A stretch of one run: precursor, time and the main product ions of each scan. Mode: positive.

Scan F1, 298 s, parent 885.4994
mass | Abundance
180.099 | 14
343.160 | 15
466.225 | 7
468.245 | 33
469.247 | 10
591.310 | 17
592.311 | 8
593.322 | 29
594.329 | 17
595.340 | 6
760.414 | 18
761.417 | 10
883.486 | 34
885.499 | 100

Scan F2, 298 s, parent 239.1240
mass | Abundance
77.037 | 4
95.048 | 4
105.032 | 100
105.068 | 6
106.035 | 6
119.083 | 6
121.064 | 4
121.100 | 4
123.079 | 15
137.093 | 6
144.094 | 3
161.095 | 3
163.072 | 29
163.111 | 4

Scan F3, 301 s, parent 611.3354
mass | Abundance
133.084 | 9
150.089 | 37
166.085 | 9
168.100 | 100
169.102 | 10
180.099 | 82
181.103 | 11
275.172 | 39
287.135 | 22
293.182 | 63
294.186 | 12
301.151 | 48
302.154 | 16
305.146 | 23

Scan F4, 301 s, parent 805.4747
mass | Abundance
148.110 | 20
165.136 | 6
180.099 | 86
181.103 | 10
209.126 | 29
305.182 | 42
306.185 | 11
388.218 | 19
389.220 | 7
501.300 | 21
502.306 | 6
513.301 | 100
514.304 | 32
515.308 | 6

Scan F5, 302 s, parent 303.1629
mass | Abundance
124.073 | 6
148.072 | 9
166.082 | 10
180.097 | 12
215.113 | 18
215.148 | 7
226.116 | 8
227.114 | 6
228.121 | 12
229.127 | 6
230.136 | 11
243.143 | 100
244.146 | 20
303.163 | 22

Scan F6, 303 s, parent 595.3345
mass | Abundance
89.057 | 36
102.064 | 18
133.083 | 34
177.107 | 20
180.097 | 100
301.148 | 26
305.178 | 45
344.165 | 26
345.172 | 48
430.261 | 34
470.254 | 79
471.257 | 19
593.320 | 26
595.334 | 56

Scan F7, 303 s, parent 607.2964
mass | Abundance
89.057 | 14
102.065 | 6
124.077 | 6
133.082 | 18
166.085 | 4
168.099 | 7
177.107 | 8
180.097 | 39
287.132 | 12
293.179 | 4
301.148 | 100
302.150 | 22
303.161 | 5
305.142 | 17

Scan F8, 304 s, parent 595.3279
mass | Abundance
89.056 | 17
133.081 | 19
165.012 | 17
166.081 | 16
168.096 | 19
180.096 | 57
301.061 | 31
301.145 | 51
344.162 | 38
345.170 | 62
470.250 | 100
471.253 | 28
593.314 | 68
595.329 | 70

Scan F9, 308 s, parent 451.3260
mass | Abundance
121.097 | 51
123.077 | 65
135.112 | 74
145.097 | 61
154.092 | 100
159.111 | 63
169.094 | 49
173.127 | 57
180.095 | 61
199.143 | 54
253.188 | 56
379.287 | 96
391.283 | 52
397.300 | 53

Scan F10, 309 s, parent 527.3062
mass | Abundance
123.038 | 9
180.095 | 10
209.071 | 11
267.114 | 8
328.192 | 9
342.208 | 100
343.212 | 25
384.215 | 24
385.220 | 10
388.212 | 8
402.227 | 26
403.227 | 9
467.287 | 20
527.307 | 35

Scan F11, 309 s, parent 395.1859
mass | Abundance
97.062 | 10
107.045 | 42
123.038 | 10
123.077 | 9
133.097 | 12
145.094 | 8
209.073 | 14
223.089 | 9
229.125 | 69
271.135 | 9
289.147 | 100
290.148 | 21
379.290 | 13
393.206 | 9

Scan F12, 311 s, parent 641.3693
mass | Abundance
126.088 | 3
164.101 | 19
166.081 | 18
180.098 | 15
206.112 | 68
207.114 | 7
222.105 | 12
224.122 | 100
225.126 | 15
226.127 | 3
289.182 | 11
301.145 | 5
349.202 | 55
350.204 | 12

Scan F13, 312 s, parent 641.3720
mass | Abundance
126.088 | 4
164.102 | 28
166.081 | 21
180.097 | 14
206.112 | 66
207.115 | 11
209.075 | 6
222.105 | 9
224.122 | 100
225.124 | 16
289.183 | 12
301.146 | 9
349.202 | 57
350.207 | 10

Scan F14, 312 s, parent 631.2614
mass | Abundance
180.097 | 36
192.096 | 30
210.108 | 44
223.137 | 29
279.104 | 22
283.103 | 21
285.151 | 58
297.116 | 46
311.133 | 33
345.139 | 44
444.178 | 45
445.185 | 20
462.190 | 100
463.189 | 30

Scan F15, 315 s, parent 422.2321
mass | Abundance
108.078 | 6
126.089 | 3
130.061 | 100
131.064 | 12
150.087 | 5
159.112 | 3
166.082 | 3
168.097 | 46
169.100 | 6
180.097 | 31
181.100 | 5
275.169 | 2
293.177 | 8
295.136 | 10

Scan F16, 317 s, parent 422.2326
mass | Abundance
108.078 | 6
130.062 | 100
131.066 | 8
145.097 | 4
147.113 | 5
150.087 | 5
157.096 | 5
166.082 | 5
168.097 | 39
169.100 | 7
180.097 | 29
293.177 | 7
295.136 | 13
299.131 | 10

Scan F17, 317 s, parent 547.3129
mass | Abundance
180.098 | 1
255.143 | 30
256.146 | 6
271.138 | 3
348.198 | 2
362.214 | 4
377.234 | 1
420.218 | 5
421.222 | 4
422.233 | 100
423.237 | 29
424.240 | 5
545.327 | 3
547.313 | 23

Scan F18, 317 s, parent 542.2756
mass | Abundance
123.037 | 7
123.077 | 6
135.076 | 6
162.108 | 69
181.081 | 7
255.142 | 29
295.144 | 8
339.167 | 7
362.215 | 13
377.240 | 7
420.219 | 19
421.224 | 13
422.233 | 100
483.202 | 10

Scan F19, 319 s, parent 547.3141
mass | Abundance
180.097 | 3
197.073 | 3
255.143 | 34
256.145 | 7
271.139 | 3
299.168 | 3
362.211 | 3
420.217 | 4
421.225 | 3
422.233 | 100
423.236 | 28
424.241 | 4
545.328 | 8
547.314 | 23

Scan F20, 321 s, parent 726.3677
mass | Abundance
123.076 | 18
137.054 | 18
180.097 | 37
416.187 | 79
417.188 | 28
541.268 | 98
542.271 | 41
599.268 | 50
600.268 | 24
601.286 | 41
602.286 | 21
666.350 | 43
667.352 | 25
726.370 | 100

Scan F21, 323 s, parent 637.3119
mass | Abundance
123.039 | 5
123.076 | 6
137.055 | 4
180.099 | 23
285.150 | 4
295.147 | 4
301.150 | 5
345.137 | 100
346.141 | 22
347.138 | 4
464.211 | 8
465.213 | 6
466.218 | 5
589.290 | 6

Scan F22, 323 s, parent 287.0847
mass | Abundance
105.067 | 1
118.038 | 2
121.061 | 2
133.061 | 20
134.065 | 1
137.056 | 2
153.014 | 100
154.018 | 6
155.018 | 1
161.055 | 35
162.059 | 3
287.084 | 7

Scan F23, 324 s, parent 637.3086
mass | Abundance
89.058 | 7
124.078 | 6
133.084 | 8
168.098 | 5
180.099 | 27
237.106 | 6
301.148 | 6
323.136 | 5
327.168 | 5
329.148 | 5
345.137 | 100
346.139 | 26
347.228 | 10
619.299 | 6

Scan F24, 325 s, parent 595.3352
mass | Abundance
124.073 | 3
126.088 | 1
166.082 | 1
180.098 | 100
181.101 | 12
301.148 | 1
303.163 | 27
304.167 | 5
305.178 | 3
345.173 | 3
470.254 | 7
471.257 | 2

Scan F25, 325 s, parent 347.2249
mass | Abundance
130.061 | 9
136.060 | 10
149.067 | 44
158.057 | 9
159.064 | 16
161.067 | 11
175.082 | 53
192.061 | 25
218.075 | 32
221.087 | 34
270.181 | 12
287.206 | 26
330.200 | 11
347.225 | 100

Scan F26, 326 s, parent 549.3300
mass | Abundance
123.038 | 3
123.078 | 3
132.077 | 3
134.093 | 16
150.089 | 3
180.098 | 100
181.102 | 9
255.144 | 7
257.159 | 38
258.162 | 6
299.171 | 4
300.175 | 3
424.249 | 3
547.341 | 6

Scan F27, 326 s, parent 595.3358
mass | Abundance
124.073 | 3
126.088 | 2
180.098 | 100
181.101 | 11
303.164 | 20
304.167 | 4
305.179 | 5
343.159 | 1
344.166 | 1
345.172 | 3
470.255 | 5
471.258 | 2

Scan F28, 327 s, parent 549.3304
mass | Abundance
123.077 | 4
132.078 | 5
134.093 | 9
137.094 | 5
165.088 | 5
180.098 | 100
181.100 | 12
255.144 | 15
257.159 | 21
299.167 | 4
300.175 | 4
388.277 | 4
546.347 | 5
547.343 | 13

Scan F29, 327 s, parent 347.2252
mass | Abundance
146.056 | 40
147.052 | 18
161.066 | 15
175.082 | 11
180.098 | 12
184.071 | 18
206.063 | 12
219.071 | 19
284.194 | 49
285.190 | 100
286.193 | 26
287.203 | 12
345.211 | 24
347.224 | 23

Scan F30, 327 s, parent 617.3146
mass | Abundance
123.039 | 2
148.070 | 11
180.098 | 12
202.079 | 58
203.082 | 6
313.145 | 10
315.161 | 100
316.163 | 12
325.143 | 4
327.160 | 36
328.164 | 3
367.148 | 2
539.995 | 3
617.318 | 3

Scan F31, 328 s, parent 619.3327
mass | Abundance
148.070 | 12
180.097 | 10
202.079 | 66
203.082 | 8
313.146 | 4
315.161 | 100
316.164 | 21
317.167 | 2
327.160 | 30
328.164 | 5
415.960 | 2
477.977 | 2
539.994 | 9
619.334 | 19

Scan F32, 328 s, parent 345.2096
mass | Abundance
146.056 | 33
147.052 | 18
161.067 | 16
172.034 | 10
175.083 | 8
180.098 | 25
184.072 | 14
206.065 | 13
218.074 | 9
219.073 | 15
284.193 | 35
285.190 | 100
286.193 | 12
345.209 | 28

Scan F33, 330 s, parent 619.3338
mass | Abundance
123.040 | 13
148.070 | 16
180.098 | 22
202.080 | 78
315.162 | 100
316.165 | 29
327.161 | 31
393.963 | 17
455.978 | 13
475.978 | 17
477.981 | 31
540.002 | 66
558.006 | 30
619.330 | 34

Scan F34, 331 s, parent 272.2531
mass | Abundance
71.083 | 1
85.098 | 1
102.053 | 2
104.068 | 26
105.070 | 2
113.058 | 1
121.099 | 1
123.076 | 1
123.114 | 1
137.093 | 1
139.004 | 1
254.243 | 2
256.263 | 1
272.253 | 100

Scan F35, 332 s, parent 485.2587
mass | Abundance
95.084 | 7
119.082 | 7
123.039 | 7
123.079 | 7
133.098 | 6
137.056 | 6
149.092 | 6
162.109 | 100
163.111 | 18
173.128 | 7
180.098 | 10
181.079 | 6
324.156 | 8
426.185 | 12

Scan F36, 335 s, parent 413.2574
mass | Abundance
109.098 | 9
119.084 | 12
121.100 | 17
145.099 | 9
159.112 | 10
171.116 | 10
187.144 | 9
209.073 | 9
271.217 | 18
285.214 | 9
379.294 | 9
381.311 | 12
411.259 | 11
413.259 | 100

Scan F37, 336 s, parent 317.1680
mass | Abundance
97.064 | 11
105.066 | 11
107.084 | 12
123.079 | 18
133.062 | 31
134.071 | 15
135.081 | 11
149.058 | 26
151.074 | 14
161.055 | 8
162.063 | 15
179.067 | 100
299.161 | 9
317.168 | 34

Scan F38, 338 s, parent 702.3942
mass | Abundance
123.039 | 9
197.075 | 4
209.074 | 5
229.150 | 4
237.104 | 5
255.113 | 4
267.116 | 4
271.111 | 4
286.137 | 14
287.172 | 11
333.176 | 100
334.178 | 20
474.253 | 10
587.334 | 5

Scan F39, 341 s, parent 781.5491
mass | Abundance
309.253 | 48
310.257 | 12
319.238 | 3
327.263 | 3
337.248 | 18
338.250 | 6
355.258 | 78
356.262 | 20
357.270 | 5
373.268 | 100
374.271 | 28
375.274 | 4
391.278 | 50
392.281 | 12

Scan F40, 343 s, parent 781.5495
mass | Abundance
145.098 | 5
245.150 | 4
309.253 | 57
310.256 | 16
319.239 | 4
337.248 | 22
338.251 | 7
355.258 | 93
356.262 | 24
357.269 | 4
373.268 | 100
374.271 | 30
391.278 | 38
392.281 | 13

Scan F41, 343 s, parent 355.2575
mass | Abundance
105.067 | 20
107.084 | 20
119.083 | 20
135.114 | 23
145.099 | 78
147.115 | 23
149.130 | 40
159.115 | 25
161.130 | 26
199.144 | 32
213.159 | 20
215.176 | 20
309.253 | 100
355.258 | 33

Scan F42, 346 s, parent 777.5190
mass | Abundance
309.253 | 7
325.248 | 40
326.251 | 11
335.232 | 5
353.243 | 17
354.246 | 4
355.258 | 12
371.253 | 100
372.256 | 28
373.267 | 15
374.271 | 3
389.264 | 16
390.266 | 5
391.278 | 5

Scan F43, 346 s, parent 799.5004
mass | Abundance
181.080 | 1
209.075 | 1
371.255 | 4
372.258 | 2
373.264 | 1
389.264 | 2
391.275 | 1
411.245 | 100
412.249 | 26
413.259 | 17
414.263 | 4
426.246 | 2
429.255 | 2

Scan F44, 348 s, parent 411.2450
mass | Abundance
95.084 | 4
107.083 | 5
119.083 | 51
121.100 | 4
123.039 | 4
123.078 | 7
135.078 | 10
137.094 | 4
147.116 | 4
209.077 | 5
223.091 | 3
355.259 | 5
409.211 | 3
411.246 | 100

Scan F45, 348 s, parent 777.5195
mass | Abundance
137.057 | 9
309.254 | 14
325.249 | 32
326.251 | 10
337.246 | 8
353.243 | 14
355.260 | 38
356.261 | 9
371.252 | 100
372.255 | 31
373.268 | 43
374.273 | 8
389.261 | 18
391.279 | 21

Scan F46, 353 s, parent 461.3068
mass | Abundance
97.063 | 12
121.100 | 9
123.040 | 16
123.079 | 17
133.098 | 8
137.094 | 9
147.116 | 7
149.093 | 10
150.092 | 13
151.074 | 8
173.131 | 7
175.107 | 9
175.147 | 8
461.303 | 100

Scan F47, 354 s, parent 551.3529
mass | Abundance
124.074 | 7
134.095 | 5
136.110 | 48
137.113 | 8
180.100 | 100
181.103 | 11
259.178 | 39
260.180 | 9
300.178 | 3
301.186 | 9
303.170 | 4
305.183 | 3
426.271 | 12
427.275 | 3

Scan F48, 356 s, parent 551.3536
mass | Abundance
97.063 | 18
123.040 | 25
123.079 | 13
134.095 | 16
136.110 | 44
137.054 | 12
177.087 | 13
180.100 | 100
181.081 | 16
181.100 | 12
237.108 | 18
259.177 | 34
293.134 | 13
357.272 | 18

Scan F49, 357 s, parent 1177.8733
mass | Abundance
339.265 | 5
340.269 | 1
357.276 | 100
358.279 | 26
359.283 | 3
375.285 | 18
376.289 | 5
393.296 | 2
767.577 | 2
768.575 | 1
785.585 | 13
786.587 | 8
787.592 | 2

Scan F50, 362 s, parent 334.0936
mass | Abundance
77.037 | 1
101.061 | 2
105.032 | 36
106.035 | 4
123.080 | 4
137.092 | 2
149.058 | 100
150.062 | 9
151.064 | 2
160.989 | 2
179.000 | 2
197.013 | 3
215.022 | 2

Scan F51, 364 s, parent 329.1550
mass | Abundance
95.085 | 7
97.064 | 6
105.032 | 36
109.101 | 6
121.099 | 5
123.079 | 12
131.046 | 7
137.060 | 4
149.059 | 100
183.062 | 5
197.081 | 4
215.103 | 9
255.122 | 5
285.182 | 4

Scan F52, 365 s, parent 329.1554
mass | Abundance
95.082 | 5
97.063 | 6
99.043 | 7
105.032 | 32
107.084 | 10
109.062 | 5
113.059 | 5
123.080 | 10
123.115 | 5
131.046 | 7
132.052 | 5
137.096 | 7
139.075 | 6
149.058 | 100

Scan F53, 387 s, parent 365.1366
mass | Abundance
95.083 | 6
109.065 | 7
109.101 | 8
119.088 | 6
123.040 | 6
123.081 | 9
149.133 | 6
163.074 | 5
193.085 | 7
223.089 | 6
237.110 | 11
307.150 | 7
363.253 | 6
365.136 | 100

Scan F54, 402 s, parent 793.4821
mass | Abundance
89.061 | 4
97.067 | 3
123.042 | 9
123.080 | 4
133.085 | 7
137.059 | 6
177.113 | 4
193.085 | 4
195.099 | 4
197.079 | 7
247.204 | 4
325.163 | 4
451.233 | 4
793.478 | 100

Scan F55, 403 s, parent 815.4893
mass | Abundance
123.042 | 14
123.079 | 4
137.058 | 8
197.081 | 8
209.079 | 9
237.110 | 8
253.104 | 6
311.147 | 4
397.179 | 5
441.205 | 4
451.229 | 4
811.539 | 4
812.541 | 12
815.491 | 100

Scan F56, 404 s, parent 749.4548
mass | Abundance
89.059 | 4
113.060 | 3
123.042 | 4
133.089 | 4
139.076 | 4
177.113 | 6
181.083 | 4
197.077 | 4
247.207 | 5
291.234 | 4
407.204 | 3
409.225 | 3
451.234 | 4
749.454 | 100

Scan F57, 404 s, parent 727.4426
mass | Abundance
123.043 | 6
123.081 | 3
133.086 | 5
137.059 | 4
177.113 | 4
197.080 | 3
209.081 | 3
237.112 | 3
247.205 | 3
291.235 | 3
365.138 | 5
724.493 | 5
725.433 | 3
727.438 | 100

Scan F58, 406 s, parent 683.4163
mass | Abundance
89.060 | 6
123.042 | 9
133.088 | 5
137.058 | 7
169.086 | 4
181.085 | 5
209.079 | 5
237.113 | 6
265.105 | 5
323.147 | 5
341.158 | 6
365.136 | 7
680.475 | 7
683.412 | 100

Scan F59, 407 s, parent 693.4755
mass | Abundance
99.044 | 2
123.042 | 4
123.080 | 2
141.091 | 2
193.083 | 2
197.078 | 2
237.110 | 4
253.102 | 2
255.121 | 3
329.158 | 2
365.135 | 2
369.189 | 2
691.402 | 4
693.479 | 100

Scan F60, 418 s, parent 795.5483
mass | Abundance
123.042 | 3
123.081 | 3
137.059 | 2
151.076 | 1
181.086 | 1
195.102 | 2
209.080 | 2
251.128 | 1
255.121 | 2
271.115 | 1
295.152 | 1
461.239 | 2
793.394 | 1
795.549 | 100

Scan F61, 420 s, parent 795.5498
mass | Abundance
123.041 | 1
123.081 | 1
137.059 | 1
179.105 | 1
181.084 | 1
195.098 | 1
197.079 | 1
209.077 | 1
237.111 | 1
255.118 | 1
267.120 | 1
311.145 | 1
341.158 | 1
795.550 | 100

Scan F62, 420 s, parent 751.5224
mass | Abundance
123.043 | 2
137.057 | 1
181.085 | 1
193.086 | 1
195.100 | 1
197.079 | 1
209.079 | 1
237.114 | 1
281.137 | 1
309.136 | 1
323.147 | 1
329.157 | 1
337.167 | 1
751.523 | 100

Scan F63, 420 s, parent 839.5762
mass | Abundance
123.041 | 1
123.079 | 1
181.084 | 2
197.079 | 1
209.080 | 1
211.095 | 1
221.117 | 1
251.127 | 1
253.103 | 1
255.126 | 1
403.204 | 1
443.224 | 1
837.455 | 1
839.576 | 100

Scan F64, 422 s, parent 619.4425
mass | Abundance
97.065 | 1
123.042 | 1
137.059 | 1
197.081 | 1
209.080 | 1
255.122 | 1
329.162 | 1
393.971 | 1
455.987 | 1
477.991 | 2
540.009 | 5
558.019 | 2
617.424 | 1
619.443 | 100

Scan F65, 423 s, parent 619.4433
mass | Abundance
123.042 | 1
123.080 | 1
197.080 | 1
209.078 | 1
329.158 | 1
393.974 | 1
413.979 | 1
477.992 | 1
540.008 | 4
558.020 | 1
619.443 | 100

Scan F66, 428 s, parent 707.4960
mass | Abundance
123.043 | 1
123.079 | 1
137.058 | 1
181.085 | 1
193.082 | 1
197.081 | 1
209.081 | 1
211.093 | 1
255.120 | 1
295.157 | 1
329.160 | 1
355.285 | 1
705.418 | 1
707.496 | 100

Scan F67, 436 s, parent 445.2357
mass | Abundance
123.043 | 2
123.080 | 3
159.020 | 2
179.070 | 7
259.036 | 5
287.103 | 2
315.098 | 7
333.110 | 6
343.167 | 2
371.163 | 2
389.173 | 9
390.175 | 2
443.337 | 100
445.236 | 21

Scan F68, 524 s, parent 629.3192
mass | Abundance
123.042 | 100
137.058 | 68
181.084 | 50
183.064 | 35
197.079 | 53
209.079 | 60
223.095 | 36
237.112 | 82
295.152 | 39
311.149 | 36
323.148 | 37
325.163 | 37
329.159 | 69
341.161 | 46

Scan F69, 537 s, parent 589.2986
mass | Abundance
97.064 | 6
123.042 | 14
123.080 | 6
137.057 | 6
181.085 | 12
197.078 | 9
209.082 | 6
211.095 | 6
237.111 | 8
255.121 | 7
301.156 | 100
302.159 | 21
329.159 | 14
587.465 | 8

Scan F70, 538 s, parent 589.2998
mass | Abundance
123.042 | 14
123.080 | 8
137.057 | 7
181.085 | 7
195.099 | 5
197.079 | 8
209.079 | 5
253.106 | 6
255.120 | 6
271.116 | 5
301.156 | 100
302.160 | 16
329.158 | 13
587.460 | 7

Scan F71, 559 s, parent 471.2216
mass | Abundance
97.065 | 26
123.042 | 100
123.081 | 35
137.059 | 29
151.074 | 25
179.069 | 26
179.106 | 29
181.084 | 51
209.080 | 87
223.096 | 33
237.109 | 36
251.127 | 23
255.123 | 37
267.121 | 30

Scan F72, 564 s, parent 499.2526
mass | Abundance
109.102 | 45
123.042 | 100
123.080 | 61
137.058 | 51
179.069 | 49
181.084 | 81
195.099 | 50
197.080 | 45
209.080 | 52
223.095 | 42
237.112 | 77
255.121 | 52
295.152 | 62
499.253 | 42

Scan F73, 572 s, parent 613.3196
mass | Abundance
123.042 | 98
123.080 | 44
181.085 | 79
193.083 | 45
195.100 | 55
197.079 | 78
209.079 | 59
237.110 | 60
253.105 | 46
295.154 | 95
311.146 | 77
329.158 | 100
341.157 | 42
611.314 | 45

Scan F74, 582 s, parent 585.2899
mass | Abundance
123.042 | 87
123.081 | 57
137.057 | 48
181.083 | 87
195.099 | 54
197.078 | 64
209.079 | 60
237.110 | 63
267.120 | 54
295.152 | 55
311.146 | 53
323.146 | 37
325.164 | 39
329.158 | 100

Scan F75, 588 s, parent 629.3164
mass | Abundance
123.041 | 74
137.058 | 48
181.084 | 73
195.100 | 43
197.078 | 79
209.080 | 59
255.120 | 45
295.150 | 46
311.147 | 49
313.162 | 48
323.148 | 48
325.163 | 48
329.158 | 100
341.157 | 47

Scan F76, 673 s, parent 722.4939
mass | Abundance
123.042 | 8
123.080 | 9
439.208 | 20
495.268 | 90
496.272 | 31
551.331 | 100
552.332 | 34
553.334 | 12
607.393 | 94
608.396 | 36
609.396 | 10
663.455 | 66
664.458 | 32
685.438 | 20

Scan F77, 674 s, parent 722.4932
mass | Abundance
439.204 | 19
495.268 | 89
496.272 | 30
551.331 | 100
552.332 | 38
553.336 | 9
607.392 | 81
608.397 | 38
609.398 | 7
663.455 | 55
664.459 | 28
665.461 | 6
685.440 | 15
686.444 | 6

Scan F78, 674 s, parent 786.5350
mass | Abundance
122.096 | 9
123.041 | 7
123.080 | 10
124.087 | 100
125.091 | 9
495.268 | 44
496.268 | 12
551.331 | 51
552.329 | 22
607.392 | 53
608.394 | 20
609.394 | 7
663.456 | 43
664.458 | 20

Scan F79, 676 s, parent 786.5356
mass | Abundance
123.040 | 6
123.079 | 10
124.087 | 100
125.059 | 6
125.090 | 8
209.079 | 7
495.266 | 31
496.270 | 12
551.330 | 42
552.336 | 16
607.394 | 29
608.396 | 17
663.453 | 32
664.461 | 15

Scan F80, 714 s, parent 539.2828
mass | Abundance
97.064 | 19
123.041 | 54
123.081 | 30
124.086 | 27
177.090 | 20
181.083 | 32
193.085 | 19
195.100 | 24
197.077 | 18
209.080 | 19
221.116 | 21
235.131 | 20
237.110 | 26
282.280 | 100

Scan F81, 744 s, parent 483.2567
mass | Abundance
123.041 | 65
137.057 | 41
179.068 | 41
181.084 | 36
193.084 | 40
209.080 | 50
221.115 | 33
223.094 | 33
235.131 | 47
237.109 | 100
277.144 | 34
295.152 | 56
351.176 | 34
481.275 | 37

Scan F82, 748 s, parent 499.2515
mass | Abundance
123.042 | 100
137.058 | 34
179.068 | 26
179.104 | 25
181.084 | 60
195.099 | 27
197.080 | 32
209.077 | 42
223.094 | 24
235.130 | 32
237.109 | 60
251.126 | 35
295.150 | 35
497.270 | 28

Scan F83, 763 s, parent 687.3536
mass | Abundance
123.041 | 74
137.057 | 43
181.084 | 46
195.099 | 53
197.079 | 43
209.078 | 53
237.108 | 32
255.121 | 54
311.146 | 41
329.157 | 100
341.158 | 40
369.190 | 35
381.187 | 42
685.437 | 41

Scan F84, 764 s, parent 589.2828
mass | Abundance
123.041 | 51
137.057 | 46
181.084 | 27
195.098 | 36
197.077 | 51
209.076 | 25
223.093 | 23
237.109 | 26
255.121 | 25
283.115 | 24
295.151 | 28
329.157 | 54
587.499 | 22
587.547 | 100

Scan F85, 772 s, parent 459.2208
mass | Abundance
123.041 | 100
137.056 | 39
181.083 | 40
183.062 | 25
193.083 | 33
195.098 | 26
197.079 | 40
223.095 | 20
237.110 | 25
251.126 | 22
255.119 | 75
269.136 | 35
329.159 | 24
457.241 | 24

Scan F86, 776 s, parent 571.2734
mass | Abundance
123.041 | 100
137.057 | 50
181.084 | 69
193.082 | 33
195.099 | 43
197.077 | 53
209.077 | 50
237.109 | 41
253.104 | 32
255.120 | 36
267.120 | 38
325.161 | 33
329.159 | 57
569.297 | 34

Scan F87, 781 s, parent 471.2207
mass | Abundance
123.041 | 100
137.056 | 25
163.073 | 21
181.083 | 34
193.084 | 21
197.079 | 36
207.099 | 28
209.078 | 69
223.093 | 35
237.111 | 26
251.088 | 23
255.119 | 25
267.122 | 38
295.150 | 20

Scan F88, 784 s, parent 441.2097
mass | Abundance
123.041 | 100
137.056 | 46
181.083 | 53
193.083 | 41
195.099 | 46
197.076 | 30
209.078 | 42
223.093 | 30
235.130 | 32
237.109 | 64
251.125 | 40
255.120 | 43
267.120 | 35
439.230 | 41

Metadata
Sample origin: Homo sapiens
Mass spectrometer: maXis
Preparation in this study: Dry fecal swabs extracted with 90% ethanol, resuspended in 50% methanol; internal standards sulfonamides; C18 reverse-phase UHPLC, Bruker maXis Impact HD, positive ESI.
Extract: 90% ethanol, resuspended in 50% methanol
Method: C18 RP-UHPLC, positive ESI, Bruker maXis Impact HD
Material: feces (swab extract)
Project: feeding study
